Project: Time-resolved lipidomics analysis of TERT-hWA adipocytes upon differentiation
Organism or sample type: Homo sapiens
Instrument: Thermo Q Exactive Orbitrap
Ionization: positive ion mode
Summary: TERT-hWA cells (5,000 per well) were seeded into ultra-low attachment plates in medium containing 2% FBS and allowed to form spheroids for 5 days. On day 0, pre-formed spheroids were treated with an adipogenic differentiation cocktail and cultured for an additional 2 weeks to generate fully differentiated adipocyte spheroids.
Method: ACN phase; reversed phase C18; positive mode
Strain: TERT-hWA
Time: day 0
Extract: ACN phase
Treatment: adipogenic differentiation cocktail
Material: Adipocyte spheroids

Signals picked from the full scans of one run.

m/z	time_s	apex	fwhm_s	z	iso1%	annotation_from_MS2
380.2798	1675	1.6e5	457	-	-
363.1719	1680	2.0e5	842	-	-
420.3195	1680	1.7e5	584	-	-
545.3399	1685	3.8e5	611	-	-
428.1993	1688	1.7e5	709	-	-
327.0083	1691	2.8e6	884	-	-
260.1859	1693	1.7e5	619	-	-
314.2692	1696	2.0e5	1134	-	-
328.0817	1699	2.6e5	751	-	-
259.1907	1701	5.3e5	922	-	-
584.4739	1701	1.7e5	956	-	-
313.1928	1712	5.6e5	887	-	-
288.9555	1712	5.2e5	452	-	-
271.1460	1712	4.4e5	701	-	-
251.0004	1717	2.2e5	720	-	-
272.1859	1720	2.3e5	879	-	-
493.4089	1720	1.9e5	507	-	-
255.2321	1725	2.1e5	871	-	-
483.4093	1728	1.6e5	1038	-	-
299.1469	1730	1.6e5	783	-	-
283.2634	1738	5.1e5	1384	-	-	C18H35O2+
512.4165	1741	2.9e5	1169	-	-	C26H58NO8+
287.2219	1754	4.4e5	584	-	-
540.4477	1754	2.3e5	975	-	-
398.8879	1757	1.8e5	417	-	-
252.9975	1757	1.6e5	587	-	-
600.4688	1767	1.7e5	1126	-	-
267.1206	1775	2.0e5	898	-	-
468.3902	1780	3.4e5	1204	-	-
466.8755	1780	1.6e5	436	-	-
304.2485	1783	7.7e5	587	-	-
354.2855	1791	3.6e5	948	-	-
414.3133	1809	1.6e5	481	-	-
369.8881	1812	1.6e5	736	-	-
399.2297	1815	2.9e5	823	-	-
331.2027	1817	2.5e5	632	-	-
291.2532	1820	2.3e5	1052	-	-
315.2533	1833	1.6e5	805	-	-
330.9002	1846	1.9e5	409	-	-
313.1622	1846	1.7e5	927	-	-
